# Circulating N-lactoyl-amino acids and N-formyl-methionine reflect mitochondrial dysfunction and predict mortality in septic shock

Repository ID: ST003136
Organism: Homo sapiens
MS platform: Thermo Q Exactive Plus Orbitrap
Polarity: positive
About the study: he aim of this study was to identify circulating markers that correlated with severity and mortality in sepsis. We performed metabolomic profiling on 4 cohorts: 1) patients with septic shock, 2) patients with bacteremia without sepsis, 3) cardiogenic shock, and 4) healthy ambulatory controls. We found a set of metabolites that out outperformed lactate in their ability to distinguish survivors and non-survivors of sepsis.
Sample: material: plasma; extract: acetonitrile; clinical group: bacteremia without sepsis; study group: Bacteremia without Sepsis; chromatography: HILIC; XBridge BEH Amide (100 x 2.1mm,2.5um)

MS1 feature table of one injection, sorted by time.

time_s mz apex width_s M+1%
93 759.279 1.4e5 7 -
93 740.556 1.3e5 11 -
93 88.623 8.5e4 8 -
94 770.566 7.4e5 7 50
94 740.522 7.1e5 7 51
94 724.526 5.2e5 8 33
94 764.523 4.9e5 9 53
94 189.639 4.7e5 8 -
94 766.537 4.6e5 6 47
94 800.613 3.6e5 9 35
94 431.315 3.3e5 7 -
94 784.659 3.3e5 7 -
94 84.060 3.2e5 7 -
94 184.068 3.0e5 14 -
94 189.890 1.9e5 7 -
94 169.133 1.5e5 8 -
94 166.026 1.3e5 8 -
95 130.065 8.5e5 9 -
95 175.087 8.2e5 26 -
95 716.522 7.1e5 5 43
95 772.619 6.9e5 9 50
95 98.984 5.0e5 7 -
95 81.393 4.1e5 5 -
95 742.538 4.1e5 5 40
95 193.143 4.0e5 6 -
95 718.537 3.8e5 5 -
95 90.289 3.8e5 9 -
95 84.730 2.9e5 7 -
95 203.081 2.7e5 9 -
95 825.655 2.7e5 13 -
95 85.841 2.1e5 5 -
95 87.622 2.0e5 9 -
95 90.400 1.9e5 9 -
95 726.540 1.7e5 8 -
95 82.726 1.3e5 6 -
95 140.011 1.2e5 13 -
95 853.687 1.1e5 8 -
95 81.504 1.1e5 6 -
95 82.730 1.1e5 6 -
95 159.092 1.0e5 12 -
95 81.169 9.8e4 5 -
95 757.876 9.3e4 7 -
96 720.588 5.2e5 6 47
96 720.554 4.8e5 6 -
96 194.139 4.0e5 5 -
96 878.698 2.9e5 14 61
96 143.107 2.5e5 4 -
96 615.245 2.4e5 6 -
96 177.112 2.0e5 7 -
96 191.081 1.8e5 13 -
96 796.525 1.5e5 9 -
97 727.574 9.0e5 4 -
97 673.528 8.7e5 4 52
97 783.636 8.2e5 5 49
97 904.590 7.4e5 5 70
97 810.654 6.5e5 5 -
97 759.630 6.1e5 5 -
97 135.102 5.3e5 12 -
97 627.534 4.7e5 5 40
97 422.326 4.6e5 5 -
97 717.589 4.4e5 5 -
97 647.512 4.3e5 4 -
97 799.668 4.1e5 5 -
97 715.575 3.6e5 4 -
97 448.342 3.4e5 4 -
97 755.606 3.3e5 4 -
97 807.637 3.2e5 5 -
97 86.096 2.9e5 13 -
97 781.619 2.7e5 5 -
97 75.059 2.5e5 4 -
97 81.064 2.5e5 4 -
97 386.326 2.4e5 5 -
97 887.564 2.2e5 5 -
97 687.544 2.0e5 4 -
97 842.637 2.0e5 15 -
97 880.590 1.9e5 4 -
97 661.527 1.8e5 4 -
97 725.558 1.8e5 5 -
97 165.112 1.8e5 4 -
97 432.311 1.6e5 6 -
97 167.107 1.4e5 12 -
97 501.335 1.2e5 5 -
98 816.621 7.0e5 11 58
98 592.470 5.0e5 6 35
98 396.311 3.3e5 5 -
98 157.083 2.7e5 6 -
98 844.653 2.5e5 18 73
100 506.360 4.6e5 6 30
100 394.295 3.7e5 6 -
100 590.454 3.0e5 7 31
100 517.331 2.4e5 5 -
100 152.128 2.3e5 6 -
100 221.092 2.1e5 15 -
100 464.283 1.8e5 7 -
100 566.455 1.7e5 6 -
100 500.304 1.6e5 5 -
100 841.624 1.2e5 5 -
100 116.071 1.2e5 5 -
100 184.060 1.1e5 6 -
100 161.117 7.7e4 12 -
101 80.049 8.5e5 11 -
101 285.124 7.8e5 7 14
101 179.128 4.6e5 13 -
101 564.438 3.8e5 6 -
101 552.403 3.7e5 5 -
101 300.134 3.5e5 19 -
101 494.361 2.3e5 7 -
101 156.102 1.7e5 11 -
101 182.081 9.2e4 9 -
102 572.371 8.0e5 6 42
102 358.295 5.1e5 6 -
102 466.329 4.6e5 5 -
102 538.386 4.2e5 6 -
102 538.422 3.2e5 4 -
102 562.423 2.3e5 6 -
102 562.327 2.2e5 6 -
102 112.076 8.1e4 14 -
102 369.351 8.1e4 17 -
102 192.105 8.0e4 9 -
103 582.423 8.2e5 5 33
103 580.409 6.6e5 6 35
103 356.279 5.9e5 6 14
103 536.371 4.5e5 5 -
103 602.392 3.9e5 4 -
103 566.322 3.8e5 5 -
103 502.329 2.5e5 5 -
103 536.407 2.3e5 9 -
103 130.586 1.2e5 5 -
103 71.072 8.7e4 6 -
104 344.279 9.1e5 5 18
104 104.107 7.5e5 7 -
104 528.309 5.7e5 6 40
104 98.984 4.5e5 11 -
104 438.297 3.0e5 6 -
104 130.083 1.6e5 5 -
104 302.214 1.4e5 5 -
104 366.264 1.1e5 7 -
104 804.454 1.0e5 6 -
104 71.072 6.2e4 11 -
106 508.340 9.3e5 6 33
106 124.083 4.2e5 7 -
106 86.096 3.1e5 7 -
106 104.105 1.3e5 11 -
106 124.334 1.3e5 4 -
106 93.021 8.6e4 14 -
106 139.087 7.7e4 23 -
106 81.053 5.8e4 42 -
107 416.316 8.0e5 6 29
107 780.455 3.8e5 11 38
107 478.331 3.8e5 7 41
107 504.309 3.4e5 6 35
107 977.653 1.5e5 4 -
107 552.377 1.1e5 5 -
108 504.344 1.0e5 8 -
108 330.264 1.0e5 7 -
108 201.044 8.7e4 5 -
108 98.060 7.8e4 8 -
108 873.773 7.5e4 21 -
108 176.090 6.6e4 19 -
108 135.080 6.5e4 10 -
109 398.326 3.8e5 6 20
109 401.345 2.8e5 6 -
109 500.276 2.3e5 6 -
109 154.086 1.1e5 13 -
109 627.534 9.5e4 5 -
109 175.034 8.6e4 10 -
109 111.055 8.6e4 16 -
109 500.305 7.2e4 8 -
109 706.585 7.1e4 7 -
109 852.682 7.0e4 31 -
109 851.671 7.0e4 24 -
109 422.326 6.1e4 7 -
109 327.008 5.7e4 48 -
109 414.321 5.5e4 10 -
109 206.067 5.3e4 53 -
109 373.314 4.9e4 10 -
109 118.068 4.5e4 24 -
109 140.011 3.9e4 11 -
110 218.092 9.4e5 14 -
110 137.071 7.5e5 26 9
110 80.049 6.9e5 12 -
110 144.102 2.3e5 7 -
110 200.997 2.2e5 56 -
110 178.100 1.5e5 8 -
110 875.788 1.4e5 35 -
110 476.276 1.4e5 5 -
110 81.045 1.3e5 72 -
110 86.060 1.3e5 16 -
110 725.556 1.2e5 15 -
110 594.485 1.0e5 6 -
110 196.144 9.6e4 8 -
110 102.055 6.1e4 15 -
110 313.154 5.9e4 21 -
110 804.550 5.3e4 11 -
110 117.102 4.8e4 12 -
110 723.540 4.7e4 10 -
110 721.592 4.3e4 12 -
110 182.069 4.2e4 8 -
111 192.159 3.0e5 16 -
111 72.081 2.5e5 39 -
